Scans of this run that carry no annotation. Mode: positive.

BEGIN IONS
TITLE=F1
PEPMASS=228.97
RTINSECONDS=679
210.92 100
146.77 56
128.84 45
193.13 11
210.18 9
140.90 9
110.90 6
100.93 5
82.84 4
229.01 3
199.98 3
209.57 2
END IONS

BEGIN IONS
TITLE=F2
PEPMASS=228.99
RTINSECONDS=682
210.92 100
146.75 59
128.81 47
193.07 16
140.86 10
127.78 7
228.73 4
210.07 4
82.81 4
70.87 2
191.95 2
100.51 2
182.73 2
END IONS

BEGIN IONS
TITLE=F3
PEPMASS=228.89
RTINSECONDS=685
210.93 100
146.86 66
128.83 63
192.92 18
140.77 15
146.18 13
210.11 13
128.14 8
228.77 5
127.12 5
110.93 5
82.96 3
70.92 2
99.69 2
END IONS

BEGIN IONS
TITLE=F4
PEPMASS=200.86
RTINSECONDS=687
128.82 100
182.90 44
146.75 25
110.90 23
128.00 10
172.82 8
200.86 4
176.61 3
164.84 3
END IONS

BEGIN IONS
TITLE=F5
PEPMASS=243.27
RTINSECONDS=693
225.16 100
229.03 76
187.21 59
196.48 28
114.01 19
168.91 13
130.88 12
243.29 10
160.78 9
107.97 7
142.17 6
112.62 6
219.43 5
212.41 5
129.03 4
225.79 4
126.59 4
199.25 4
173.07 2
END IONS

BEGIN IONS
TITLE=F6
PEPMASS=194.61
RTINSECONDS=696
135.00 100
138.03 85
57.96 37
176.85 16
167.15 15
152.00 13
180.95 13
127.00 12
176.11 10
135.93 10
174.47 8
134.20 7
152.93 7
133.23 5
165.17 5
169.31 5
121.06 4
58.90 4
166.23 4
170.92 3
119.28 3
81.89 2
END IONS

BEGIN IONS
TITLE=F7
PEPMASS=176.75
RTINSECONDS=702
158.99 100
176.83 76
134.47 14
149.08 14
158.23 13
165.89 10
120.39 8
135.10 8
172.60 6
119.53 5
129.12 5
131.90 5
133.00 4
129.86 3
130.51 3
109.79 3
98.13 2
END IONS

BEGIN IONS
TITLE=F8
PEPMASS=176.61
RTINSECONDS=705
158.99 100
176.86 84
134.89 24
149.15 19
109.98 11
130.21 9
157.81 6
121.64 6
78.86 5
94.98 5
130.98 5
134.00 4
146.93 4
165.86 4
164.11 4
135.93 3
95.95 3
81.17 3
END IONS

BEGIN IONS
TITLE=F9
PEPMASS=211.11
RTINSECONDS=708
193.91 100
183.07 52
193.02 36
69.92 24
85.83 20
126.81 11
154.76 7
138.08 6
166.16 6
174.84 5
71.00 5
165.05 5
141.20 5
147.03 4
151.33 3
135.22 3
128.88 3
211.12 3
125.62 2
132.23 2
169.02 2
110.94 2
END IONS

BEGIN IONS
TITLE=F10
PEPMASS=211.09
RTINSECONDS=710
193.98 100
192.95 94
183.08 92
69.93 33
85.94 27
140.77 21
155.01 19
126.76 15
137.90 15
115.04 7
191.88 7
169.27 7
127.41 6
69.19 5
182.47 5
167.15 5
165.93 5
147.12 5
108.11 5
165.11 4
121.03 4
122.12 4
END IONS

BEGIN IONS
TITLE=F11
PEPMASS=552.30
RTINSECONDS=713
520.19 100
467.17 74
508.34 59
539.57 49
373.89 46
535.07 45
546.50 40
500.71 37
552.21 36
495.02 34
533.95 34
395.49 33
405.85 30
436.38 27
530.68 23
485.55 20
272.97 19
502.01 18
262.10 17
532.69 17
493.99 16
481.96 15
END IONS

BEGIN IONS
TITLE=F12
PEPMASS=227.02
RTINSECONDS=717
209.05 100
226.99 18
99.93 12
85.87 9
198.98 7
116.89 4
212.95 4
184.60 4
209.91 3
156.76 2
183.89 2
195.09 2
185.79 2
END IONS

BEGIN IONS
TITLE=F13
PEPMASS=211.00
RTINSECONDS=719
193.08 100
194.08 96
183.01 64
70.01 27
85.98 22
168.87 18
182.29 14
127.05 12
154.99 12
140.92 11
108.87 10
110.92 7
191.91 7
176.18 6
150.83 6
138.14 6
186.87 5
137.14 5
181.08 5
128.78 4
166.62 4
175.17 4
END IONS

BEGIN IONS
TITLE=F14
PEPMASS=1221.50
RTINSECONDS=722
1089.99 100
889.97 36
978.11 33
990.08 22
878.05 20
865.94 10
1164.87 5
1070.15 5
990.77 5
777.98 4
1163.45 4
422.10 3
463.05 3
440.86 3
1043.81 2
978.99 2
1221.73 2
END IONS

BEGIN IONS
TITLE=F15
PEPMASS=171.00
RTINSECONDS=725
142.92 100
125.78 62
72.10 57
88.89 27
71.45 13
146.77 8
153.01 6
141.55 6
158.38 6
93.24 5
70.67 5
168.75 5
147.77 5
98.09 4
152.08 4
112.55 4
138.97 3
127.23 2
END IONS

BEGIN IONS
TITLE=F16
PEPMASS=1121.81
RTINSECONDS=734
990.10 100
889.83 49
877.94 41
778.13 18
1099.33 18
1079.09 13
789.99 10
875.91 9
1033.87 8
758.00 8
736.22 7
879.10 6
574.88 5
678.35 4
765.91 4
654.00 3
902.52 3
END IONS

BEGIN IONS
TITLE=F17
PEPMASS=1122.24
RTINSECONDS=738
990.12 100
878.05 34
890.00 25
991.26 16
778.07 15
891.15 11
878.91 8
767.30 8
858.39 5
1031.95 4
676.05 4
970.16 3
765.73 3
END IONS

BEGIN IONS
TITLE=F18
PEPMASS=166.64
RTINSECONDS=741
143.66 100
125.91 39
149.02 37
161.10 22
142.81 21
125.10 19
166.77 19
139.01 17
148.29 16
121.19 13
141.99 12
163.70 9
80.86 9
119.94 7
130.76 7
60.07 4
154.15 4
108.92 2
END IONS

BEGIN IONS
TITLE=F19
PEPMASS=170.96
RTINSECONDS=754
125.87 100
86.01 68
114.80 30
143.02 29
74.98 22
153.93 19
96.91 18
113.78 12
142.36 8
92.79 8
97.78 7
69.01 6
152.91 5
88.87 5
125.05 4
82.97 4
84.20 4
170.96 3
END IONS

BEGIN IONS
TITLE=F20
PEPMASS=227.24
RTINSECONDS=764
209.00 100
86.08 11
100.09 9
194.92 6
227.20 6
116.97 5
154.11 4
198.93 4
198.04 4
158.75 4
171.27 4
147.02 3
180.54 3
181.87 3
143.03 3
207.85 3
141.89 2
165.50 2
END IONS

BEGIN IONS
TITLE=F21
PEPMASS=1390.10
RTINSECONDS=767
1371.67 100
1318.10 98
909.80 86
778.34 72
908.43 68
1300.50 64
1343.90 57
1327.80 57
1345.88 53
454.25 50
589.12 44
1329.35 37
1301.43 30
1155.81 29
1348.33 27
1373.58 19
815.27 18
1255.84 18
722.30 17
716.43 15
1214.05 12
584.33 12
END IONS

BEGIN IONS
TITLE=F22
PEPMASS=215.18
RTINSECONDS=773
157.78 100
158.79 14
140.86 10
196.98 10
187.05 4
128.85 3
101.88 2
156.25 2
END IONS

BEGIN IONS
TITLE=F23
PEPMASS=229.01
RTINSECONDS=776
210.96 100
146.80 70
128.83 52
193.01 17
140.88 12
210.27 9
128.21 7
228.92 5
145.51 5
110.81 4
100.98 4
70.14 3
82.91 3
208.58 2
END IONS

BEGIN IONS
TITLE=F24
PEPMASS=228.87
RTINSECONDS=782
210.92 100
128.79 50
146.80 50
192.92 20
140.87 11
210.04 9
110.79 8
100.81 8
145.93 7
126.92 4
82.92 4
228.54 3
71.02 3
200.96 2
END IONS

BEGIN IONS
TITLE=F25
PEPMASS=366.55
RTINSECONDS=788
294.22 100
338.75 50
342.85 42
310.70 35
198.06 30
238.35 29
349.00 28
266.98 27
337.70 19
314.45 18
238.99 18
210.63 16
327.46 14
171.13 13
169.03 11
200.31 10
333.32 9
300.27 7
330.75 7
220.66 6
341.66 6
320.73 5
END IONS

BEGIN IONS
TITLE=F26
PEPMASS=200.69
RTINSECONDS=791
128.81 100
182.85 42
146.88 15
110.77 14
176.51 13
128.17 10
158.76 7
152.84 5
146.27 4
172.62 3
164.31 2
END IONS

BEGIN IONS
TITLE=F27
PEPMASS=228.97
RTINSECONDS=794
210.91 100
146.84 61
128.80 51
193.07 14
140.77 14
146.02 8
209.96 8
228.72 8
100.93 7
192.41 6
110.92 6
199.94 6
70.96 5
82.78 4
182.06 3
155.12 2
181.16 2
169.00 2
184.92 2
224.59 2
END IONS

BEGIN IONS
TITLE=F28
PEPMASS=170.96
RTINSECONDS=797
125.86 100
114.91 46
143.01 41
85.94 24
113.87 15
74.88 11
86.96 9
88.81 7
153.49 5
107.91 4
96.92 4
98.00 4
170.65 3
END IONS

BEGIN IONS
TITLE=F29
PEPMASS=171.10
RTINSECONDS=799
125.88 100
142.96 52
114.91 25
85.85 20
153.91 8
153.28 6
86.85 6
113.86 6
112.08 5
84.38 4
146.53 2
169.36 2
END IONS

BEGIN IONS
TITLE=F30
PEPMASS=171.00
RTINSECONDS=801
125.87 100
142.94 51
114.77 37
85.92 19
153.86 13
153.23 13
86.99 11
72.29 7
96.90 6
68.98 5
113.72 4
143.68 3
97.93 3
124.67 3
88.76 2
END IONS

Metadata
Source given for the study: lichen-associated bacterial communities
Instrument: Ion trap LC/MS Thermo
Preparation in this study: Bacterial extracts analysed by LC-MS on a Thermo ion trap instrument in positive ionisation mode.
Sample: method: positive mode, ion trap LC-MS
Data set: lichen-associated bacterial communities extracts positive mode
MassIVE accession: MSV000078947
